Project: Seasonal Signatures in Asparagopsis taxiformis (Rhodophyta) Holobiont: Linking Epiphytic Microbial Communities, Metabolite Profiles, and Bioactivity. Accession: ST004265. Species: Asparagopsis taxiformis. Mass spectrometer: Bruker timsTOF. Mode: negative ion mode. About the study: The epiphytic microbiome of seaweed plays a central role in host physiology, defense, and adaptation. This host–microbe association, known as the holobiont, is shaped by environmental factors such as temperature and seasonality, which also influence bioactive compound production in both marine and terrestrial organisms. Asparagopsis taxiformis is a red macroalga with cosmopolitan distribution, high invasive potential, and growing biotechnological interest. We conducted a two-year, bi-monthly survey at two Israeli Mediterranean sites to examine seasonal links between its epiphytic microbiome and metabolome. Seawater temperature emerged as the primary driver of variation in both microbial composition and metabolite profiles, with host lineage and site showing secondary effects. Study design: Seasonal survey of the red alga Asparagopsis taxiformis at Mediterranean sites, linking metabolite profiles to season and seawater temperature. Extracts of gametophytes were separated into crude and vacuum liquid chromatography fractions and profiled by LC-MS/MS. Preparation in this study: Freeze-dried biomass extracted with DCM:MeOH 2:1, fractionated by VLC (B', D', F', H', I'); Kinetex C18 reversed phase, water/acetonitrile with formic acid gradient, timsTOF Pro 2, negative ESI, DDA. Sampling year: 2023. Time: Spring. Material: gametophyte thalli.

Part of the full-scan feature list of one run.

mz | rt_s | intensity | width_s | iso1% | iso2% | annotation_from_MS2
818.310 | 635 | 4.5e3 | 36 | 39 | - |
351.204 | 635 | 3.7e3 | 126 | - | - |
668.320 | 636 | 2.0e4 | 9 | 34 | - |
759.527 | 636 | 6.3e3 | 12 | 54 | - |
218.831 | 636 | 3.9e3 | 74 | - | - |
564.465 | 636 | 3.0e3 | 7 | - | - |
662.329 | 636 | 2.8e3 | 18 | - | - |
682.335 | 638 | 9.2e3 | 10 | 30 | - |
745.512 | 638 | 6.7e3 | 10 | 44 | - |
975.628 | 638 | 4.9e3 | 10 | 55 | - |
961.612 | 638 | 4.9e3 | 12 | 60 | - |
570.511 | 638 | 2.5e3 | 11 | - | - |
216.834 | 640 | 6.9e3 | 74 | - | - |
720.296 | 640 | 5.9e3 | 13 | 38 | - |
523.394 | 640 | 2.3e3 | 108 | - | - |
328.287 | 641 | 3.2e3 | 13 | - | - |
734.310 | 641 | 2.9e3 | 13 | - | - |
112.986 | 643 | 2.5e4 | 74 | - | - |
459.328 | 643 | 7.8e3 | 9 | - | - |
409.312 | 643 | 3.1e3 | 11 | - | - |
769.548 | 645 | 7.0e4 | 19 | 44 | 13 |
326.271 | 645 | 3.3e4 | 9 | 22 | - |
736.290 | 645 | 1.0e4 | 9 | 31 | - |
116.929 | 645 | 9.0e3 | 102 | - | - |
282.281 | 645 | 8.4e3 | 11 | 23 | - |
344.281 | 645 | 6.6e3 | 11 | 35 | - |
161.101 | 645 | 5.9e3 | 51 | - | - |
900.496 | 645 | 3.6e3 | 23 | - | - |
403.326 | 645 | 3.4e3 | 94 | - | - |
726.261 | 645 | 3.2e3 | 15 | - | - |
732.296 | 645 | 3.2e3 | 11 | - | - |
691.289 | 645 | 2.7e3 | 16 | - | - |
866.538 | 645 | 2.6e3 | 81 | - | - |
519.392 | 647 | 3.0e5 | 97 | 38 | 13 |
126.905 | 647 | 1.7e5 | 118 | - | - |
395.390 | 647 | 2.7e4 | 22 | 32 | - |
655.307 | 647 | 1.1e4 | 8 | - | - |
162.983 | 647 | 1.1e4 | 8 | - | - |
831.676 | 647 | 9.8e3 | 72 | 63 | - |
547.423 | 647 | 7.3e3 | 86 | - | - |
721.502 | 647 | 6.9e3 | 11 | 44 | - |
449.295 | 649 | 4.6e4 | 103 | 42 | - |
747.520 | 649 | 9.5e3 | 9 | 49 | 19 |
931.422 | 649 | 4.5e3 | 15 | 53 | 49 |
935.408 | 649 | 3.6e3 | 8 | - | - |
773.535 | 651 | 2.6e4 | 9 | 47 | - |
307.196 | 651 | 3.3e3 | 77 | - | - |
817.567 | 651 | 2.8e3 | 15 | - | - |
607.458 | 651 | 2.7e3 | 17 | - | - |
336.328 | 653 | 1.7e5 | 8 | 26 | - |
396.349 | 653 | 1.7e4 | 6 | - | - |
619.484 | 653 | 1.7e4 | 79 | 31 | 17 |
795.562 | 653 | 3.1e3 | 19 | 53 | - |
467.233 | 653 | 3.0e3 | 67 | - | - |
621.438 | 655 | 7.5e4 | 8 | 40 | 10 |
635.454 | 655 | 5.4e4 | 8 | 39 | 9 | C37H63O8-
611.409 | 655 | 1.8e4 | 8 | 39 | 39 |
642.577 | 655 | 1.4e4 | 44 | - | - |
575.432 | 655 | 6.3e3 | 8 | - | - |
380.715 | 655 | 5.9e3 | 43 | - | - |
878.538 | 655 | 4.2e3 | 48 | 60 | - |
172.958 | 655 | 4.1e3 | 21 | - | - |
501.416 | 655 | 3.6e3 | 61 | - | - |
548.426 | 655 | 3.0e3 | 84 | - | - |
702.546 | 655 | 2.8e3 | 40 | - | - |
443.143 | 655 | 2.5e3 | 64 | - | - |
654.304 | 657 | 3.2e4 | 9 | - | - |
484.307 | 657 | 2.0e4 | 7 | - | - |
840.479 | 657 | 6.7e3 | 27 | - | - |
320.999 | 657 | 3.9e3 | 15 | - | - |
759.619 | 657 | 3.6e3 | 60 | 65 | - |
832.534 | 657 | 3.4e3 | 41 | 58 | - |
659.491 | 657 | 3.2e3 | 28 | 44 | - |
806.517 | 657 | 3.1e3 | 67 | - | - |
732.592 | 657 | 2.7e3 | 15 | - | - |
253.094 | 657 | 2.7e3 | 62 | - | - |
892.554 | 657 | 2.6e3 | 53 | 58 | - |
172.911 | 657 | 2.6e3 | 74 | - | - |
979.466 | 657 | 2.5e3 | 34 | 54 | - |
443.243 | 658 | 1.4e4 | 50 | 35 | 44 |
938.398 | 658 | 1.0e4 | 17 | 39 | 34 |
451.453 | 658 | 9.0e3 | 49 | - | - |
821.647 | 658 | 8.0e3 | 31 | 76 | 68 |
936.400 | 658 | 7.9e3 | 13 | 50 | - |
804.502 | 658 | 5.3e3 | 34 | 54 | - |
864.522 | 658 | 4.8e3 | 37 | 57 | - |
732.332 | 658 | 4.1e3 | 31 | 34 | - |
552.465 | 658 | 4.0e3 | 9 | - | - |
221.068 | 658 | 3.6e3 | 73 | - | - |
868.510 | 658 | 3.4e3 | 48 | 61 | 49 |
696.617 | 658 | 3.4e3 | 17 | 52 | - |
723.499 | 658 | 3.2e3 | 32 | 56 | - |
673.506 | 658 | 2.9e3 | 30 | 49 | - |
647.308 | 658 | 2.9e3 | 26 | - | - |
555.311 | 658 | 2.8e3 | 38 | - | - |
731.438 | 658 | 2.8e3 | 22 | 63 | 59 |
170.845 | 658 | 2.7e3 | 68 | - | - |
585.361 | 658 | 2.5e3 | 55 | - | - |
797.558 | 658 | 2.3e3 | 32 | - | - |
694.272 | 660 | 2.5e5 | 14 | 30 | 36 |
473.386 | 660 | 2.2e5 | 65 | 37 | 11 |
509.363 | 660 | 1.8e5 | 29 | 38 | 47 |
533.407 | 660 | 1.3e5 | 56 | 41 | 14 |
687.580 | 660 | 1.3e5 | 72 | 55 | 22 |
677.551 | 660 | 7.8e4 | 23 | 52 | 52 |
701.595 | 660 | 7.8e4 | 46 | 51 | 21 |
617.484 | 660 | 7.7e4 | 77 | 52 | - |
423.028 | 660 | 5.9e4 | 14 | 12 | - |
533.353 | 660 | 5.7e4 | 43 | 39 | 17 |
587.341 | 660 | 3.5e4 | 37 | 44 | 48 |
239.078 | 660 | 3.1e4 | 79 | 18 | 12 |
641.574 | 660 | 2.9e4 | 42 | - | - |
785.671 | 660 | 2.7e4 | 61 | 64 | 30 |
653.460 | 660 | 2.5e4 | 23 | 48 | 55 |
551.364 | 660 | 2.3e4 | 42 | 41 | 19 |
593.375 | 660 | 1.9e4 | 47 | 48 | - |
611.331 | 660 | 8.2e3 | 57 | 51 | - |
578.270 | 660 | 8.0e3 | 16 | 32 | - |
597.369 | 660 | 7.9e3 | 30 | 41 | 24 |
705.581 | 660 | 7.9e3 | 25 | 47 | 29 |
771.529 | 660 | 7.5e3 | 13 | 48 | - |
850.507 | 660 | 7.5e3 | 34 | 56 | - |
638.289 | 660 | 6.8e3 | 16 | 30 | - |
761.580 | 660 | 6.6e3 | 59 | 76 | 41 |
663.489 | 660 | 6.5e3 | 89 | 53 | - |
900.423 | 660 | 6.3e3 | 15 | 36 | 96 |
643.576 | 660 | 6.2e3 | 34 | 28 | - |
785.543 | 660 | 6.1e3 | 11 | 50 | 28 |
899.478 | 660 | 6.0e3 | 9 | 56 | - |
729.630 | 660 | 5.0e3 | 48 | 49 | - |
948.424 | 660 | 4.5e3 | 21 | 62 | - |
549.385 | 660 | 4.2e3 | 72 | 56 | - |
946.428 | 660 | 4.0e3 | 17 | 60 | - |
852.520 | 660 | 3.9e3 | 43 | 61 | - |
678.605 | 660 | 3.7e3 | 38 | 53 | - |
515.282 | 660 | 3.6e3 | 34 | - | - |
746.348 | 660 | 3.6e3 | 30 | - | - |
945.480 | 660 | 3.3e3 | 13 | - | - |
755.529 | 660 | 3.3e3 | 28 | 60 | 54 |
121.030 | 660 | 3.0e3 | 25 | - | - |
479.306 | 660 | 2.9e3 | 57 | 40 | 75 |
845.638 | 660 | 2.9e3 | 35 | 61 | - |
714.582 | 660 | 2.8e3 | 35 | - | - |
719.489 | 660 | 2.7e3 | 13 | - | - |
724.611 | 660 | 2.7e3 | 35 | - | - |
561.440 | 660 | 2.6e3 | 52 | - | - |
657.336 | 660 | 2.5e3 | 31 | 55 | - |
962.444 | 660 | 2.5e3 | 15 | - | - |
718.316 | 662 | 1.3e6 | 14 | 32 | 6 | C37H42F2N7O6-
704.301 | 662 | 1.3e6 | 14 | 30 | 5 |
312.292 | 662 | 3.6e5 | 16 | 21 | 3 |
579.359 | 662 | 3.3e4 | 73 | 40 | 18 |
409.012 | 662 | 2.4e4 | 17 | 10 | - |
598.276 | 662 | 2.1e4 | 16 | 28 | - |
365.165 | 662 | 1.5e4 | 75 | 34 | 14 |
658.293 | 662 | 1.3e4 | 12 | 32 | - |
677.451 | 662 | 8.8e3 | 44 | 59 | 34 |
715.611 | 662 | 7.8e3 | 67 | - | - |
569.330 | 662 | 6.8e3 | 22 | 42 | 51 |
728.640 | 662 | 6.2e3 | 26 | - | - |
723.456 | 662 | 4.8e3 | 71 | 59 | 37 |
509.262 | 662 | 4.6e3 | 121 | 54 | 31 |
525.312 | 662 | 4.4e3 | 74 | 42 | - |
127.002 | 662 | 4.2e3 | 25 | - | - |
710.267 | 662 | 3.9e3 | 11 | - | - |
842.489 | 662 | 3.8e3 | 71 | 53 | - |
708.652 | 662 | 3.5e3 | 29 | 56 | - |
833.679 | 662 | 3.2e3 | 72 | - | - |
737.472 | 662 | 3.1e3 | 43 | 62 | - |
857.464 | 662 | 3.0e3 | 13 | 54 | - |
452.019 | 662 | 3.0e3 | 7 | - | - |
539.328 | 662 | 2.9e3 | 60 | - | - |
174.078 | 662 | 2.7e3 | 21 | - | - |
765.557 | 662 | 2.6e3 | 33 | - | - |
738.221 | 662 | 2.6e3 | 9 | - | - |
740.219 | 662 | 2.6e3 | 9 | - | - |
821.543 | 664 | 3.0e5 | 11 | 52 | 15 |
835.559 | 664 | 2.5e5 | 11 | 52 | 15 |
811.514 | 664 | 6.6e4 | 11 | 48 | 43 |
775.538 | 664 | 2.8e4 | 11 | 50 | 15 |
648.313 | 664 | 1.8e4 | 10 | 35 | - |
668.319 | 664 | 1.6e4 | 10 | 31 | - |
662.329 | 664 | 1.2e4 | 9 | 35 | - |
718.603 | 664 | 7.4e3 | 57 | 56 | 33 |
682.336 | 664 | 5.3e3 | 9 | 35 | - |
417.341 | 664 | 4.4e3 | 72 | - | - |
537.394 | 664 | 4.3e3 | 27 | - | - |
172.843 | 664 | 4.1e3 | 79 | - | - |
719.552 | 664 | 4.0e3 | 19 | 66 | - |
754.658 | 664 | 3.8e3 | 25 | 49 | - |
841.482 | 664 | 3.4e3 | 29 | - | - |
744.628 | 664 | 2.9e3 | 35 | 53 | 58 |
299.045 | 664 | 2.8e3 | 96 | - | - |
855.464 | 664 | 2.5e3 | 7 | 85 | - |
700.609 | 666 | 4.7e3 | 22 | - | - |
595.378 | 666 | 4.1e3 | 59 | - | - |
357.320 | 666 | 3.4e3 | 43 | - | - |
742.656 | 666 | 2.8e3 | 27 | 51 | - |
683.639 | 666 | 2.8e3 | 31 | - | - |
485.272 | 666 | 2.7e3 | 75 | - | - |
735.528 | 666 | 2.7e3 | 49 | 68 | - |
383.176 | 666 | 2.5e3 | 76 | - | - |
311.297 | 668 | 1.4e4 | 7 | - | - |
691.582 | 668 | 3.8e3 | 63 | 51 | - |
124.992 | 668 | 2.5e3 | 61 | - | - |
141.017 | 668 | 2.5e3 | 50 | - | - |
983.416 | 669 | 5.0e3 | 10 | 55 | 57 |
182.989 | 669 | 4.3e3 | 162 | - | - |
654.606 | 669 | 4.0e3 | 26 | - | - |
419.152 | 669 | 4.0e3 | 81 | - | - |
452.456 | 669 | 3.3e3 | 50 | - | - |
614.359 | 669 | 3.0e3 | 26 | - | - |
680.621 | 670 | 1.3e4 | 33 | 51 | - |
682.635 | 670 | 5.8e3 | 31 | - | - |
740.642 | 670 | 5.4e3 | 35 | - | - |
564.345 | 670 | 5.2e3 | 6 | - | - |
997.430 | 670 | 4.1e3 | 10 | 53 | 52 |
726.627 | 671 | 1.2e4 | 27 | 49 | - |
337.312 | 671 | 6.5e3 | 7 | 25 | - |
973.387 | 671 | 3.2e3 | 10 | 45 | 61 |
987.627 | 671 | 2.8e3 | 10 | 59 | - |
434.310 | 672 | 1.7e4 | 6 | 28 | - |
343.021 | 672 | 2.4e3 | 4 | - | - |
741.645 | 675 | 3.0e3 | 32 | - | - |
302.988 | 675 | 2.7e3 | 11 | - | - |
716.598 | 680 | 1.3e4 | 53 | 54 | - |
353.344 | 681 | 7.5e3 | 12 | 30 | - |
282.281 | 684 | 3.6e4 | 10 | 19 | - |
672.274 | 684 | 7.5e3 | 10 | 29 | - |
686.310 | 685 | 1.9e5 | 11 | 30 | 5 |
516.289 | 685 | 7.5e3 | 13 | - | - |
640.304 | 685 | 4.0e3 | 11 | 31 | - |
496.283 | 685 | 3.0e3 | 14 | - | - |
391.022 | 685 | 2.8e3 | 10 | - | - |
700.325 | 686 | 6.2e4 | 12 | 32 | 7 |
676.280 | 686 | 1.6e4 | 11 | 33 | 31 |
476.277 | 686 | 3.9e3 | 13 | - | - |
997.612 | 695 | 2.5e3 | 10 | 54 | - |
154.948 | 696 | 4.4e3 | 36 | - | - |
314.894 | 697 | 2.4e3 | 15 | - | - |
237.916 | 700 | 5.8e3 | 13 | - | - |
239.912 | 700 | 2.5e3 | 14 | - | - |
316.890 | 700 | 2.5e3 | 13 | - | - |
236.917 | 701 | 3.5e4 | 14 | - | - |
240.909 | 701 | 4.4e3 | 13 | - | - |
176.950 | 701 | 4.2e3 | 18 | - | - |
318.886 | 701 | 4.2e3 | 10 | - | - |
376.857 | 701 | 4.1e3 | 11 | - | - |
378.853 | 701 | 3.2e3 | 10 | - | - |
100.968 | 701 | 2.7e3 | 15 | - | - |
238.913 | 702 | 1.8e4 | 13 | - | - |
178.946 | 702 | 6.6e3 | 10 | - | - |
180.941 | 702 | 3.3e3 | 12 | - | - |
180.927 | 708 | 2.4e3 | 22 | - | - |
246.899 | 710 | 5.3e3 | 20 | - | - |
352.864 | 713 | 5.8e3 | 20 | - | - |
458.829 | 715 | 2.8e3 | 48 | - | - |
286.891 | 716 | 4.4e3 | 22 | - | - |
392.857 | 716 | 4.3e3 | 24 | - | - |
134.973 | 716 | 2.4e3 | 74 | - | - |
118.952 | 717 | 6.0e3 | 21 | - | - |
204.914 | 725 | 3.8e3 | 70 | - | - |
376.908 | 725 | 3.6e3 | 43 | - | - |
416.843 | 726 | 6.5e3 | 39 | - | - |
640.783 | 726 | 3.9e3 | 29 | - | - |
824.727 | 727 | 7.6e3 | 26 | - | - |
579.813 | 727 | 6.0e3 | 23 | 36 | - |
456.836 | 727 | 4.6e3 | 35 | - | - |
930.691 | 727 | 2.9e3 | 27 | - | - |
693.765 | 727 | 2.5e3 | 22 | - | - |
408.857 | 728 | 5.1e3 | 29 | - | - |
375.871 | 728 | 5.0e3 | 30 | - | - |
587.800 | 728 | 3.3e3 | 21 | - | - |
738.759 | 728 | 2.6e3 | 22 | - | - |
116.929 | 730 | 3.2e4 | 56 | - | - |
718.763 | 730 | 6.4e3 | 26 | - | - |
355.875 | 730 | 3.3e3 | 28 | - | - |
620.786 | 730 | 3.1e3 | 27 | - | - |
373.886 | 730 | 2.7e3 | 38 | - | - |
726.751 | 730 | 2.4e3 | 25 | - | - |
771.745 | 730 | 2.3e3 | 23 | - | - |
100.986 | 731 | 1.7e4 | 46 | - | - |
632.796 | 731 | 5.9e3 | 21 | - | - |
546.826 | 731 | 5.4e3 | 30 | - | - |
665.782 | 731 | 5.2e3 | 21 | - | - |
140.978 | 731 | 3.7e3 | 56 | - | - |
673.769 | 731 | 2.9e3 | 24 | - | - |
144.976 | 732 | 2.4e4 | 45 | - | - |
440.861 | 732 | 1.7e4 | 30 | - | - |
206.951 | 732 | 1.6e4 | 50 | - | - |
612.799 | 732 | 1.4e4 | 26 | - | - |
347.887 | 732 | 1.4e4 | 25 | - | - |
506.834 | 732 | 1.2e4 | 30 | - | - |
417.862 | 732 | 4.6e3 | 38 | - | - |
840.701 | 732 | 2.4e3 | 32 | - | - |
400.869 | 733 | 4.6e4 | 32 | 7 | - |
334.897 | 733 | 3.6e4 | 41 | - | - |
294.905 | 733 | 2.8e4 | 41 | - | - |
228.933 | 733 | 2.4e4 | 48 | - | - |
367.884 | 733 | 1.4e4 | 26 | 17 | - |
350.871 | 733 | 5.4e3 | 50 | - | - |
559.816 | 733 | 4.6e3 | 26 | - | - |
384.877 | 733 | 4.5e3 | 31 | - | - |
162.961 | 733 | 4.3e3 | 54 | - | - |
685.778 | 733 | 4.3e3 | 19 | - | - |
310.879 | 733 | 4.3e3 | 54 | - | - |
310.936 | 733 | 3.2e3 | 52 | - | - |
628.773 | 733 | 3.1e3 | 31 | - | - |
416.900 | 734 | 3.3e3 | 36 | - | - |
522.808 | 734 | 2.9e3 | 35 | - | - |
312.915 | 735 | 1.2e4 | 44 | - | - |
244.907 | 735 | 3.4e3 | 54 | - | - |
188.940 | 737 | 3.7e4 | 51 | - | - |
122.968 | 737 | 1.0e4 | 57 | - | - |
246.943 | 737 | 2.6e3 | 48 | - | - |
117.929 | 738 | 4.3e3 | 49 | - | - |
270.943 | 739 | 2.7e3 | 58 | - | - |
434.855 | 741 | 3.4e3 | 61 | - | - |
194.906 | 746 | 1.1e4 | 86 | - | - |
370.873 | 747 | 2.5e3 | 47 | - | - |
224.917 | 769 | 2.5e3 | 74 | - | - |
141.017 | 795 | 5.7e3 | 122 | - | - |
217.004 | 795 | 3.5e3 | 38 | - | - |
394.852 | 811 | 5.0e3 | 51 | - | - |
328.881 | 814 | 5.1e3 | 65 | - | - |
364.875 | 815 | 2.8e3 | 26 | - | - |
500.816 | 815 | 2.4e3 | 47 | - | - |
344.879 | 816 | 2.5e3 | 31 | - | - |
222.916 | 817 | 5.2e3 | 61 | - | - |
506.834 | 818 | 2.7e3 | 36 | - | - |
288.888 | 819 | 3.1e3 | 63 | - | - |
400.869 | 820 | 1.2e4 | 40 | - | - |
144.965 | 820 | 4.3e3 | 12 | - | - |
299.045 | 820 | 2.7e3 | 12 | - | - |
239.078 | 823 | 3.2e4 | 9 | 15 | 10 |
221.068 | 823 | 5.4e3 | 9 | - | - |
407.017 | 823 | 2.4e3 | 7 | - | - |
261.060 | 824 | 7.6e3 | 9 | - | - |
182.989 | 824 | 4.2e3 | 13 | - | - |
301.053 | 824 | 4.1e3 | 9 | - | - |
293.177 | 825 | 6.7e4 | 6 | 17 | - |
236.106 | 825 | 1.9e4 | 6 | 17 | - |
221.155 | 825 | 1.1e4 | 6 | - | - |
220.147 | 825 | 8.5e3 | 6 | - | - |
315.159 | 825 | 5.3e3 | 6 | - | - |
204.914 | 829 | 4.4e3 | 57 | - | - |
440.861 | 830 | 4.7e3 | 39 | - | - |
416.843 | 830 | 3.1e3 | 40 | - | - |
244.906 | 834 | 3.5e3 | 41 | - | - |
277.185 | 835 | 8.8e3 | 7 | 18 | - |
209.155 | 835 | 3.2e3 | 4 | - | - |
352.864 | 836 | 2.6e3 | 60 | - | - |
235.122 | 837 | 1.5e4 | 5 | - | - |
221.155 | 837 | 9.3e3 | 7 | - | - |
292.193 | 837 | 6.0e3 | 5 | - | - |
265.149 | 837 | 3.9e3 | 4 | - | - |
291.201 | 838 | 7.3e3 | 7 | - | - |
206.156 | 838 | 3.3e3 | 4 | - | - |
311.170 | 840 | 5.0e3 | 6 | - | - |
305.217 | 842 | 4.0e3 | 7 | - | - |
325.185 | 843 | 3.8e3 | 6 | - | - |
339.201 | 848 | 2.7e3 | 5 | - | - |
473.284 | 853 | 3.6e3 | 4 | - | - |
366.167 | 857 | 2.9e3 | 26 | - | - |
199.171 | 859 | 3.1e3 | 6 | - | - |
681.624 | 859 | 2.9e3 | 49 | 68 | - |
312.292 | 861 | 2.7e3 | 35 | - | - |
473.386 | 864 | 1.0e4 | 31 | - | - |
389.310 | 864 | 9.7e3 | 35 | 30 | - |
365.165 | 865 | 8.2e3 | 32 | - | - |
467.232 | 865 | 2.5e3 | 35 | - | - |
407.266 | 866 | 2.4e4 | 37 | 32 | 11 |
305.198 | 866 | 1.8e4 | 33 | - | - |
329.289 | 866 | 1.7e4 | 42 | 26 | - |
718.316 | 866 | 5.4e3 | 40 | - | - |
445.240 | 866 | 4.0e3 | 29 | - | - |
225.186 | 866 | 3.2e3 | 5 | - | - |
429.248 | 866 | 3.2e3 | 45 | - | - |
533.353 | 866 | 2.9e3 | 30 | - | - |
467.287 | 867 | 4.8e3 | 33 | - | - |
509.363 | 868 | 7.0e3 | 27 | - | - |
519.392 | 868 | 2.3e3 | 29 | - | - |
306.200 | 870 | 4.5e3 | 36 | - | - |
444.246 | 870 | 3.0e3 | 25 | - | - |
213.187 | 870 | 2.4e3 | 6 | - | - |
680.621 | 871 | 5.6e3 | 50 | - | - |
533.407 | 871 | 4.7e3 | 30 | 41 | - |
474.389 | 871 | 4.2e3 | 30 | - | - |
677.551 | 871 | 2.5e3 | 30 | - | - |
443.243 | 873 | 8.9e3 | 28 | - | - |
510.365 | 873 | 2.9e3 | 26 | - | - |
511.361 | 874 | 3.0e3 | 26 | - | - |
717.601 | 875 | 2.7e3 | 34 | - | - |
718.601 | 876 | 2.6e3 | 34 | - | - |
205.160 | 878 | 4.0e4 | 7 | 15 | - |
716.597 | 878 | 5.2e3 | 33 | - | - |
239.202 | 878 | 3.1e3 | 5 | - | - |
227.202 | 885 | 1.7e4 | 5 | - | - |
